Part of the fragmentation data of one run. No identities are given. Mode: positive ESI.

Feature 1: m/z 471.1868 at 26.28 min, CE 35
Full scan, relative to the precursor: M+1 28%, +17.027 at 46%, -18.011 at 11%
[
171.1776 [15]
223.1360 [16]
246.8488 [13]
257.1012 [12]
279.1304 [10]
291.1572 [34]
309.2760 [17]
328.7500 [14]
343.7787 [19]
344.6964 [13]
380.6809 [10]
383.2710 [14]
397.2760 [9]
409.4928 [11]
411.2889 [18]
412.9956 [17]
415.6678 [12]
424.9323 [17]
427.0577 [77]
440.2588 [10]
441.3387 [11]
442.3012 [15]
448.2740 [23]
453.1402 [100]
454.9544 [77]
456.0372 [32]
462.5081 [54]
464.2005 [12]
]

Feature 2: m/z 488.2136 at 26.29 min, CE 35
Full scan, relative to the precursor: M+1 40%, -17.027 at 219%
[
145.1353 [16]
163.0038 [38]
189.1279 [6]
231.0837 [20]
246.9952 [12]
255.0782 [14]
265.2351 [2]
270.9345 [14]
273.0771 [23]
289.1154 [64]
291.0496 [9]
306.8971 [85]
308.9855 [3]
315.0936 [4]
333.0760 [5]
350.2568 [2]
351.1986 [8]
399.0090 [17]
416.9354 [44]
434.3285 [4]
434.9530 [42]
452.8819 [100]
470.4889 [15]
]

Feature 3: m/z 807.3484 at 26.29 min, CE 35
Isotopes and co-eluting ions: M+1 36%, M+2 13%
[
492.1721 [21]
522.1960 [2]
613.1192 [28]
645.1199 [100]
684.1988 [5]
757.2242 [2]
775.1721 [43]
]

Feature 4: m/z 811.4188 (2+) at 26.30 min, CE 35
[
308.1797 [3]
456.2598 [2]
666.1094 [12]
667.0984 [3]
680.0899 [48]
680.9575 [10]
722.6900 [10]
723.5980 [3]
728.0122 [5]
736.5671 [100]
737.4887 [19]
787.8233 [11]
788.4523 [10]
789.2700 [2]
793.4450 [7]
794.4322 [2]
801.7285 [6]
994.5134 [4]
995.4688 [3]
1065.4529 [7]
1066.4866 [4]
1164.4922 [16]
1165.5331 [11]
1166.6116 [4]
1221.5826 [7]
1222.5769 [5]
]

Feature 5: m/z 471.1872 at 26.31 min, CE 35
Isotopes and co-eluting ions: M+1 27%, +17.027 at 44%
[
149.1435 [8]
163.1371 [7]
223.1659 [19]
227.0848 [10]
265.7033 [10]
289.2066 [18]
309.1340 [24]
321.6802 [10]
327.3122 [7]
333.3770 [9]
339.0859 [7]
350.9246 [10]
385.2063 [12]
399.0747 [6]
407.1040 [8]
411.2374 [12]
413.3000 [18]
416.3105 [7]
425.1245 [11]
427.3072 [42]
435.3462 [6]
439.4135 [7]
441.3136 [7]
452.9854 [100]
454.9934 [63]
455.9722 [17]
462.1389 [45]
467.7182 [8]
]

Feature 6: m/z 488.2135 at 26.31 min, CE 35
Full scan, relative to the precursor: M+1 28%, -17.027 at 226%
[
144.9298 [14]
163.0738 [39]
189.1454 [4]
204.8965 [2]
231.1318 [18]
246.9695 [9]
255.1964 [11]
265.1047 [3]
271.0835 [11]
273.1978 [24]
288.8691 [83]
291.0722 [17]
306.9043 [90]
309.0640 [3]
315.1908 [5]
333.0540 [6]
350.1271 [3]
351.0294 [4]
399.0156 [22]
416.4774 [10]
417.1314 [42]
434.3872 [5]
435.0561 [25]
452.3018 [14]
452.9185 [100]
469.3257 [3]
470.4080 [16]
471.0890 [5]
]

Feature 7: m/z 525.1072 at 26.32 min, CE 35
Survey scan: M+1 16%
[
259.0174 [2]
303.0964 [5]
320.8672 [5]
405.1017 [3]
422.8997 [100]
]

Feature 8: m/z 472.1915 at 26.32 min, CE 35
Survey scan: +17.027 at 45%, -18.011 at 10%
[
205.9612 [4]
224.1292 [5]
261.3059 [5]
307.1998 [5]
310.0919 [13]
319.9885 [6]
340.1295 [6]
340.9399 [5]
347.9914 [5]
363.8421 [3]
369.9460 [5]
374.2882 [4]
384.9095 [100]
394.1703 [10]
399.4253 [5]
402.9663 [23]
412.3786 [10]
424.8739 [3]
426.0924 [3]
428.0196 [17]
430.2305 [16]
445.3482 [4]
454.2777 [12]
455.0897 [6]
455.9630 [13]
456.9459 [28]
458.2747 [13]
462.4872 [58]
]

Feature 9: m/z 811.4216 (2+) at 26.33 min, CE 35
[
308.1859 [2]
456.1721 [2]
666.1131 [14]
680.0897 [49]
681.0091 [9]
722.6170 [13]
727.6368 [4]
736.5883 [100]
737.5520 [15]
788.1407 [15]
789.0558 [4]
793.1907 [6]
794.1049 [4]
801.4065 [3]
802.0905 [3]
994.4274 [4]
1065.5266 [5]
1066.5205 [4]
1164.5471 [15]
1165.5702 [9]
1166.5754 [4]
1221.5884 [6]
1222.5790 [3]
]

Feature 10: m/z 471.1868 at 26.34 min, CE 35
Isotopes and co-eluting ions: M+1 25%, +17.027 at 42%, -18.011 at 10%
[
140.8592 [11]
220.9356 [9]
256.8941 [9]
265.2769 [10]
277.3287 [12]
303.2226 [9]
311.2802 [15]
313.3890 [10]
326.3583 [12]
330.3574 [8]
340.8372 [9]
350.0273 [13]
395.8833 [10]
397.1166 [33]
405.2536 [9]
418.9456 [8]
423.7934 [9]
424.7613 [9]
427.0917 [85]
429.0184 [14]
435.1843 [29]
439.0153 [20]
443.3196 [13]
453.0716 [100]
454.1134 [16]
455.0836 [77]
456.0045 [21]
462.1136 [39]
]

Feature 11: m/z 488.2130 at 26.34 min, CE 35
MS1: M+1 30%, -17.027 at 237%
[
145.1192 [23]
162.9913 [59]
189.0877 [8]
205.2424 [3]
231.1513 [26]
246.9700 [9]
253.1182 [3]
255.0472 [13]
264.9660 [6]
271.0168 [27]
273.0888 [29]
288.9799 [100]
291.0939 [20]
307.0349 [89]
309.1506 [6]
315.1119 [7]
332.9633 [10]
350.0767 [6]
351.0874 [14]
399.1192 [27]
416.8643 [64]
434.3512 [9]
434.9829 [51]
452.3410 [40]
453.0443 [86]
469.6615 [11]
470.6800 [22]
472.1559 [4]
]

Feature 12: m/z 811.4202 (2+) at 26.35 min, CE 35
[
308.3062 [3]
456.2447 [2]
666.0710 [14]
666.9970 [3]
679.8151 [25]
680.5201 [28]
722.3121 [7]
722.9349 [7]
723.7938 [4]
727.6857 [4]
728.5024 [2]
736.5856 [100]
737.5116 [21]
787.8032 [10]
788.5543 [12]
793.4048 [5]
794.1718 [3]
801.7017 [6]
994.4729 [3]
1065.5676 [7]
1066.5643 [4]
1164.5270 [16]
1165.5627 [10]
1166.5420 [4]
1221.6110 [7]
1222.6559 [4]
]

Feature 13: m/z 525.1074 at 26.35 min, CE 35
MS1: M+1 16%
[
258.9589 [2]
303.1179 [5]
321.1404 [3]
387.0095 [2]
405.0706 [3]
422.9636 [100]
]

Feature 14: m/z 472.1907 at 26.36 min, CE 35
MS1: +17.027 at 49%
[
250.1208 [17]
265.2059 [13]
269.3228 [14]
273.0983 [16]
274.0404 [14]
292.2458 [18]
306.1863 [13]
310.0098 [24]
357.2210 [13]
381.2238 [18]
385.0617 [89]
396.2857 [26]
400.2867 [12]
416.4049 [22]
426.1242 [14]
428.1349 [65]
430.2046 [20]
431.9601 [13]
436.9877 [14]
442.3408 [13]
444.3365 [23]
453.4486 [21]
454.0657 [100]
455.9219 [50]
456.8854 [43]
458.1304 [25]
462.2971 [52]
463.1021 [56]
]

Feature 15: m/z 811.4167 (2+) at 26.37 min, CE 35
[
666.0567 [10]
666.8734 [2]
680.0960 [41]
680.9798 [8]
722.5917 [12]
723.4988 [4]
727.9009 [4]
736.6110 [100]
737.6063 [15]
780.2797 [2]
788.1942 [18]
789.0530 [6]
792.8494 [5]
793.5690 [5]
801.6896 [5]
994.4174 [3]
1065.4092 [6]
1066.4677 [3]
1164.5493 [16]
1165.5341 [7]
1166.6406 [3]
1221.5151 [7]
1222.5634 [5]
]

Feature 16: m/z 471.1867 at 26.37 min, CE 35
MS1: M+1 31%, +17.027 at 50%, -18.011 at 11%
[
223.1667 [9]
231.2451 [10]
233.0874 [8]
289.1449 [8]
309.2123 [22]
313.0770 [12]
327.1138 [11]
351.2449 [11]
369.1963 [8]
371.3241 [9]
373.1783 [19]
379.2844 [9]
385.0537 [36]
388.7004 [10]
399.2021 [16]
406.8615 [14]
425.1058 [10]
426.3755 [11]
427.1647 [88]
435.2155 [12]
444.0848 [9]
448.0902 [19]
453.1203 [92]
454.2798 [9]
454.9893 [100]
456.0202 [12]
461.8068 [35]
462.4294 [28]
]

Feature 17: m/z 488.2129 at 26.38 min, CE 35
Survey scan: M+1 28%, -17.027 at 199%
[
145.0084 [17]
163.0057 [38]
189.1240 [6]
231.1827 [19]
247.0607 [6]
253.0967 [5]
255.0880 [15]
264.9842 [7]
270.8849 [15]
273.1693 [29]
289.1094 [54]
290.9833 [12]
306.8612 [99]
309.2082 [5]
314.9059 [9]
333.1908 [4]
351.2758 [11]
357.0838 [6]
358.3945 [4]
399.0753 [22]
417.0308 [52]
434.9158 [51]
444.2679 [7]
452.2676 [19]
453.0429 [100]
470.4030 [18]
471.0745 [9]
471.9702 [6]
]

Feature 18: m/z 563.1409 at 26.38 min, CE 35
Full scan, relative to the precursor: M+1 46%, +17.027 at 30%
[
235.0050 [9]
247.1309 [22]
311.0734 [11]
329.1364 [100]
339.3277 [8]
353.1907 [11]
371.1862 [9]
395.1714 [13]
400.3859 [18]
401.3703 [11]
421.0019 [11]
434.2145 [14]
438.9703 [18]
441.3659 [9]
462.2535 [9]
474.7058 [9]
475.4120 [12]
503.4366 [8]
518.9360 [14]
531.2889 [10]
532.1509 [9]
533.5903 [66]
534.5414 [18]
536.5021 [10]
542.6217 [16]
544.0153 [15]
545.1973 [45]
549.1085 [31]
]

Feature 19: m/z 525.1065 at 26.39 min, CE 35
[
259.0094 [3]
303.0920 [6]
320.8750 [3]
404.8848 [3]
422.9460 [100]
464.9017 [3]
507.1940 [4]
]

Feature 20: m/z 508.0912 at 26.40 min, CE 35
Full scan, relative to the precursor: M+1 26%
[
174.0011 [17]
177.1366 [48]
189.0172 [12]
212.0774 [13]
283.1227 [15]
322.3073 [18]
345.1873 [12]
369.3440 [12]
394.1968 [36]
397.7850 [13]
409.2479 [27]
414.2354 [20]
417.2098 [21]
427.7995 [29]
442.5154 [17]
447.8405 [18]
458.9963 [22]
461.8500 [21]
464.2758 [27]
466.9979 [18]
471.4566 [26]
476.0306 [51]
480.0683 [19]
489.2183 [74]
490.2124 [100]
491.5437 [23]
492.4375 [24]
493.0915 [50]
]

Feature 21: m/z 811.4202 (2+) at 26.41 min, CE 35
[
308.2180 [5]
456.2071 [3]
666.1601 [25]
667.0536 [6]
680.1135 [100]
681.0963 [15]
722.6154 [19]
723.5607 [7]
727.6868 [7]
728.5010 [4]
736.3076 [100]
736.9344 [83]
737.6577 [35]
788.1357 [33]
789.1339 [7]
792.8289 [5]
793.5200 [13]
794.6318 [4]
801.8111 [12]
994.4375 [7]
995.5075 [4]
1065.4966 [12]
1066.4512 [8]
1164.5132 [29]
1165.5251 [16]
1166.5691 [6]
1221.5989 [10]
1222.5894 [5]
]

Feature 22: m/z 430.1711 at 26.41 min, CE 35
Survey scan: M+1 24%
[
127.0083 [8]
129.1351 [2]
137.1389 [9]
145.1118 [8]
157.1509 [5]
161.0135 [12]
175.1014 [4]
177.0885 [4]
187.1015 [11]
189.1571 [94]
191.1950 [3]
201.2433 [2]
207.0424 [23]
211.9753 [3]
213.0977 [5]
227.0703 [5]
229.9106 [8]
231.1187 [100]
245.2181 [4]
248.0390 [35]
248.9449 [9]
255.0946 [35]
266.0915 [33]
273.1254 [87]
291.1537 [5]
359.0169 [37]
377.0036 [67]
395.0195 [14]
]

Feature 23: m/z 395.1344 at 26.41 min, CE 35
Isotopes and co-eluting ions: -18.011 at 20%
[
175.1264 [10]
187.1536 [14]
193.2026 [10]
212.9668 [20]
227.2113 [13]
230.9785 [23]
255.2221 [16]
260.9947 [12]
269.0964 [11]
273.0945 [57]
280.9377 [14]
290.9931 [35]
311.1071 [13]
323.1829 [11]
331.1746 [14]
334.9702 [26]
337.1411 [12]
348.7659 [26]
351.3350 [14]
353.1690 [13]
359.1515 [36]
363.2182 [27]
364.7245 [10]
366.8706 [13]
367.8692 [11]
377.1027 [100]
378.8716 [66]
379.9327 [83]
]

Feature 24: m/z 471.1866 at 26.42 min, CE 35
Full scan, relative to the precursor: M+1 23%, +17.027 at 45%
[
249.0957 [6]
261.0933 [9]
265.2082 [9]
306.9896 [16]
323.1554 [8]
344.2465 [15]
348.9269 [6]
350.2091 [7]
366.7979 [8]
379.1516 [10]
380.8008 [9]
385.0545 [12]
389.9687 [6]
397.1528 [11]
399.1160 [11]
400.8399 [13]
407.0504 [19]
413.0201 [12]
427.0183 [31]
429.4604 [15]
438.4254 [6]
439.1772 [12]
445.3642 [8]
453.1269 [70]
454.2805 [29]
455.0111 [100]
461.6530 [55]
462.3540 [13]
]

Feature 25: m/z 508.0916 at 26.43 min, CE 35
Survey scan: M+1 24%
[
170.1414 [14]
177.1702 [18]
241.2719 [11]
251.1346 [11]
309.9441 [11]
313.8109 [11]
338.2727 [12]
340.3535 [13]
345.2982 [13]
361.1244 [36]
362.0475 [10]
368.1943 [13]
377.4058 [11]
410.2371 [13]
417.4051 [15]
418.0146 [22]
423.1598 [15]
447.3933 [22]
452.0871 [14]
460.2575 [18]
468.8864 [10]
472.2861 [23]
476.1737 [41]
477.2603 [11]
489.1460 [38]
490.1995 [100]
492.0635 [21]
493.3181 [38]
]

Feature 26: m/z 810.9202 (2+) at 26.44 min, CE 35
[
308.2484 [5]
456.0940 [3]
666.0099 [20]
666.9294 [6]
671.5099 [3]
680.0909 [96]
680.9467 [12]
722.4540 [17]
723.0992 [12]
727.7747 [8]
736.3339 [100]
737.0071 [92]
738.3625 [3]
788.2144 [44]
789.0931 [4]
792.7835 [8]
793.6951 [15]
801.4138 [5]
994.4719 [6]
995.3998 [4]
1065.5673 [14]
1066.5618 [6]
1164.5271 [35]
1165.5342 [17]
1166.6282 [5]
1221.6639 [10]
1222.6632 [8]
1223.6826 [3]
]

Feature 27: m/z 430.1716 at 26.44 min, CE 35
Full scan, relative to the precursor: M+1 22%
[
127.0477 [8]
137.1678 [10]
145.1777 [4]
150.9397 [2]
157.1490 [4]
161.1126 [11]
175.0916 [5]
177.1075 [3]
187.1842 [8]
189.0924 [96]
207.0977 [21]
212.0732 [5]
213.0787 [4]
227.1995 [4]
230.1535 [11]
231.1472 [100]
237.1651 [2]
245.1411 [6]
248.0910 [31]
249.0842 [11]
255.1297 [35]
266.0877 [27]
273.1501 [81]
291.1511 [5]
359.0110 [33]
377.0045 [72]
395.0721 [9]
]

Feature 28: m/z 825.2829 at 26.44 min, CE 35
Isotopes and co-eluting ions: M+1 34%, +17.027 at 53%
[
423.2026 [19]
535.3278 [19]
545.1682 [20]
559.2610 [42]
577.2637 [11]
614.0881 [19]
619.3112 [11]
637.4836 [16]
660.8057 [14]
662.4116 [90]
663.3295 [73]
680.5694 [56]
686.9991 [23]
695.2832 [16]
704.1763 [14]
705.9271 [11]
736.7547 [56]
750.3732 [22]
751.5086 [31]
757.1060 [30]
761.3384 [12]
776.2488 [15]
784.3526 [34]
789.1962 [19]
792.7986 [58]
793.4268 [26]
807.2621 [100]
808.9380 [25]
]

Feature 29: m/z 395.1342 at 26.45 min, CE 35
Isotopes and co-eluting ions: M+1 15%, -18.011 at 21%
[
189.0934 [13]
191.0486 [13]
227.1331 [24]
231.1523 [32]
243.1515 [18]
255.1018 [23]
273.0773 [86]
291.1590 [15]
292.8829 [10]
300.9457 [12]
309.2005 [12]
311.0793 [12]
314.8546 [20]
323.2050 [17]
335.0612 [47]
337.1108 [26]
348.9946 [11]
352.4154 [25]
359.1491 [20]
363.2076 [26]
365.1781 [12]
367.0358 [13]
374.0885 [10]
376.2330 [8]
377.1286 [100]
379.0315 [44]
380.0611 [57]
381.0591 [31]
]

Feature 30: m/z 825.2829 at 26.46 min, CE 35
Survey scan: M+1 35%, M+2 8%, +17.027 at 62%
[
549.2100 [58]
550.1017 [64]
560.2484 [29]
575.3140 [27]
619.4513 [22]
630.3417 [21]
631.5388 [40]
644.0847 [33]
645.4441 [42]
652.1418 [29]
661.1926 [20]
662.3212 [81]
663.2886 [84]
724.2546 [24]
743.3331 [24]
744.0115 [30]
751.2294 [47]
763.2852 [24]
780.0087 [35]
789.0168 [31]
792.2886 [50]
793.1882 [24]
796.2383 [23]
797.7176 [36]
806.3776 [38]
807.0963 [100]
809.3140 [27]
811.8884 [20]
]

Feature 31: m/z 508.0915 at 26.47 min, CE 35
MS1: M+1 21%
[
260.3282 [33]
265.9982 [22]
294.1880 [22]
309.1968 [25]
323.6691 [41]
340.1083 [24]
362.1083 [31]
383.0782 [24]
385.1575 [22]
389.0402 [47]
395.4669 [35]
410.2697 [24]
416.7642 [21]
423.2086 [20]
427.1248 [23]
433.6530 [41]
450.2351 [92]
452.2238 [35]
456.6920 [36]
462.3152 [22]
466.3386 [51]
476.1892 [83]
479.9330 [42]
487.1442 [56]
489.5242 [100]
490.2176 [83]
492.0307 [44]
493.1073 [37]
]

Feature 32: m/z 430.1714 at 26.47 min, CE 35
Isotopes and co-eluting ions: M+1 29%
[
127.0957 [8]
137.0480 [7]
145.0494 [7]
161.1221 [11]
165.1284 [2]
175.1747 [6]
177.0526 [4]
187.0752 [9]
189.0469 [100]
191.1921 [4]
201.0515 [2]
207.0615 [22]
212.0155 [5]
213.0760 [6]
227.2260 [4]
230.2768 [14]
231.0674 [89]
237.0943 [3]
245.1738 [3]
248.0696 [35]
249.0455 [11]
255.1104 [41]
266.1324 [27]
273.1168 [84]
290.9924 [6]
359.1275 [35]
377.1038 [69]
395.0544 [9]
]

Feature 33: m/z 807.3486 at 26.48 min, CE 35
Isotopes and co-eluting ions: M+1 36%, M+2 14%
[
490.2416 [2]
492.1266 [2]
522.1122 [4]
595.2110 [2]
613.2363 [45]
645.1265 [57]
652.2377 [6]
684.1783 [13]
757.2699 [2]
775.1898 [100]
]

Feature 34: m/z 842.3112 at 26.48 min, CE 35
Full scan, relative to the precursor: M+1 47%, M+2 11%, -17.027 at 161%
[
286.1636 [12]
295.2741 [9]
308.0447 [13]
346.1761 [10]
347.9452 [15]
533.7617 [12]
616.6403 [9]
642.7527 [18]
658.4920 [17]
662.0955 [24]
679.1906 [18]
680.4073 [43]
701.9872 [11]
709.3430 [10]
710.0261 [10]
714.0390 [9]
752.0107 [17]
760.6491 [26]
765.0069 [15]
767.4677 [24]
770.9474 [19]
781.6135 [11]
783.6915 [11]
798.1516 [77]
798.7851 [8]
809.1021 [9]
823.2431 [8]
824.0989 [100]
]

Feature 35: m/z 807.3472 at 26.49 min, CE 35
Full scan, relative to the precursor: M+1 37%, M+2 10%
[
490.2485 [2]
522.1256 [4]
613.1646 [37]
645.1041 [42]
652.2729 [6]
684.2562 [10]
757.2481 [2]
775.2020 [100]
]

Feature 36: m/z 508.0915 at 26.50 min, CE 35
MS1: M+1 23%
[
177.2303 [60]
259.0355 [30]
275.9973 [56]
283.0650 [32]
313.0376 [33]
326.2625 [26]
383.0381 [25]
395.3194 [26]
396.0338 [28]
399.3391 [42]
402.4691 [24]
416.7723 [41]
418.4808 [38]
431.8343 [30]
448.2865 [33]
458.9467 [52]
461.3670 [70]
462.0838 [60]
464.2556 [100]
472.4831 [29]
475.9317 [91]
477.0831 [31]
485.8763 [44]
488.7370 [24]
489.5268 [83]
490.2111 [94]
492.1728 [98]
499.2070 [44]
]

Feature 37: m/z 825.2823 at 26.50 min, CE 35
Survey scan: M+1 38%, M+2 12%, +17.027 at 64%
[
473.5033 [25]
499.0541 [21]
559.2107 [29]
575.4667 [21]
605.5107 [20]
643.3392 [17]
644.7543 [18]
645.4954 [26]
660.1012 [18]
662.3969 [51]
663.2259 [78]
667.0187 [22]
679.0978 [34]
684.3056 [19]
687.3532 [51]
693.6504 [24]
694.7940 [37]
742.1591 [23]
751.5135 [56]
752.1865 [23]
755.4312 [18]
781.2467 [52]
792.4342 [18]
793.5413 [48]
806.1953 [100]
807.1484 [96]
807.9225 [28]
811.4219 [40]
]

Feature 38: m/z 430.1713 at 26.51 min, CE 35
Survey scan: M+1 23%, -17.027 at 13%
[
127.0716 [9]
137.1575 [8]
144.9277 [6]
157.0807 [3]
159.0865 [2]
161.1360 [9]
165.0692 [2]
175.0962 [6]
177.1859 [3]
187.1581 [7]
189.0483 [82]
191.2012 [3]
207.0845 [19]
212.1234 [3]
213.1977 [4]
227.1571 [4]
230.9769 [100]
245.2010 [7]
248.0492 [31]
249.0405 [9]
255.1021 [33]
266.1039 [28]
273.1421 [66]
291.1491 [4]
359.1087 [23]
377.0600 [64]
394.9310 [7]
]

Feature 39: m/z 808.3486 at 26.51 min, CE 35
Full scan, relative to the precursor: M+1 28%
[
522.0780 [2]
613.1854 [32]
614.2036 [12]
645.1566 [28]
646.1248 [6]
652.2775 [4]
684.2037 [7]
775.2278 [100]
776.2208 [35]
]

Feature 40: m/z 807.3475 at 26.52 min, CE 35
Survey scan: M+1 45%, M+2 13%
[
613.1641 [33]
645.1270 [24]
652.2675 [5]
684.1965 [8]
775.2063 [100]
]

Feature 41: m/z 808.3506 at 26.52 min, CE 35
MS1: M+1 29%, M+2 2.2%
[
613.1945 [31]
614.2211 [8]
645.1761 [23]
646.2629 [4]
652.1570 [4]
684.2342 [7]
775.2514 [100]
776.3216 [25]
]

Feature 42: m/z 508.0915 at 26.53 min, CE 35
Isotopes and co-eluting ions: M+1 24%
[
177.0234 [13]
280.2819 [9]
286.0026 [8]
297.2022 [8]
325.2776 [8]
326.9629 [12]
334.0201 [11]
336.1729 [8]
344.8460 [11]
377.7685 [8]
395.2742 [13]
417.0157 [10]
418.3693 [12]
421.7877 [14]
433.8361 [8]
445.0193 [9]
460.7152 [11]
462.0540 [36]
463.0169 [15]
464.3452 [13]
475.8756 [100]
477.1956 [12]
485.1821 [9]
489.1888 [60]
490.0406 [60]
492.1173 [49]
493.0404 [9]
498.9206 [26]
]

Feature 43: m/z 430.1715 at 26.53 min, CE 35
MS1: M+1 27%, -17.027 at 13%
[
127.0540 [9]
137.1803 [7]
145.1039 [5]
157.1569 [4]
159.1918 [3]
165.1723 [3]
175.1623 [6]
177.0490 [3]
187.0636 [8]
189.1033 [100]
191.1851 [3]
201.1122 [3]
207.0918 [26]
212.1895 [3]
213.0915 [3]
227.1837 [5]
231.1583 [91]
237.2163 [3]
245.2055 [5]
248.0619 [33]
249.0572 [12]
255.2051 [43]
266.0222 [27]
273.1277 [86]
290.9184 [5]
358.9983 [28]
377.0617 [76]
395.0773 [9]
]

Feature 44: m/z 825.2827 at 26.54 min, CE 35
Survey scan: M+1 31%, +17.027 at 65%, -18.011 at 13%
[
413.3422 [44]
468.3121 [20]
476.1051 [21]
495.3449 [36]
548.2976 [22]
629.0904 [21]
631.5776 [37]
644.0936 [38]
660.9106 [32]
662.7133 [76]
663.3776 [75]
668.3169 [21]
686.1103 [20]
703.3868 [37]
750.2368 [21]
751.3588 [57]
761.4736 [30]
765.7757 [31]
768.3569 [41]
774.2396 [30]
775.2289 [36]
789.1156 [29]
792.2717 [28]
793.5078 [45]
806.5125 [100]
807.4362 [63]
808.4218 [18]
810.9426 [41]
]

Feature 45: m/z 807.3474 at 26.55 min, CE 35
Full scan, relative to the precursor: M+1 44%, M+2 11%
[
613.1785 [30]
645.1624 [17]
652.1899 [5]
684.1380 [6]
775.1719 [100]
]

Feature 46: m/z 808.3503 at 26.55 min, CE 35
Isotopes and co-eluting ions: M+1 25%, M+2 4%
[
613.1811 [31]
614.2332 [13]
645.1807 [19]
646.2177 [5]
652.1232 [5]
684.1747 [6]
685.2403 [2]
775.2044 [100]
776.2343 [41]
]

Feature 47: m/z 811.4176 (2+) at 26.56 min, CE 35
[
308.1806 [2]
538.1368 [3]
665.9269 [6]
666.6681 [7]
680.1002 [44]
681.0825 [8]
722.7607 [11]
727.7722 [4]
728.6173 [2]
736.6115 [100]
737.4940 [20]
778.3408 [4]
787.8570 [9]
788.6070 [11]
793.1419 [7]
794.0435 [4]
801.7768 [4]
994.4144 [5]
1065.4326 [8]
1066.4368 [4]
1164.5983 [16]
1165.5394 [8]
1166.5166 [3]
1221.5322 [5]
1222.5471 [4]
]

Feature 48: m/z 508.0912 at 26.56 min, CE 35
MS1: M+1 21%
[
176.9839 [18]
207.1183 [9]
266.9320 [8]
276.0649 [18]
284.0612 [10]
301.0936 [13]
308.9962 [14]
328.2646 [8]
355.0852 [10]
377.8799 [9]
402.0980 [10]
424.7493 [8]
441.7475 [11]
458.2397 [8]
462.2779 [15]
463.8456 [18]
466.7001 [21]
472.1613 [17]
475.0908 [10]
476.1491 [100]
477.2195 [9]
484.9248 [13]
486.9740 [14]
488.5093 [15]
489.2636 [19]
490.2397 [96]
491.9228 [75]
494.4097 [10]
]

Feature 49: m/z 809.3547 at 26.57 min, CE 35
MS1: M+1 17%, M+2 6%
[
613.2540 [8]
614.2145 [24]
615.3000 [9]
645.2610 [4]
646.2209 [14]
647.2751 [4]
653.2250 [4]
685.1778 [6]
776.1862 [100]
777.2813 [40]
]

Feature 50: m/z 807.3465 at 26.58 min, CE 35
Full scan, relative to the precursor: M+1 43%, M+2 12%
[
613.1917 [33]
645.2332 [16]
652.2127 [4]
684.2790 [6]
757.2059 [2]
775.2258 [100]
]

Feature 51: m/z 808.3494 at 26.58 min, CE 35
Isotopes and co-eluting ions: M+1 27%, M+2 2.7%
[
613.2103 [30]
614.3284 [10]
645.2217 [18]
646.2175 [4]
652.2142 [4]
684.1863 [6]
775.2328 [100]
776.2641 [33]
]

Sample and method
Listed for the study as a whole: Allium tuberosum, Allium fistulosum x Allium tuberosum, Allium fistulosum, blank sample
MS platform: LTQ-FT (Thermo Fisher Scientific)
Sample: tissue: leaf; cultivar: Kinumidori; organism: Allium tuberosum
Data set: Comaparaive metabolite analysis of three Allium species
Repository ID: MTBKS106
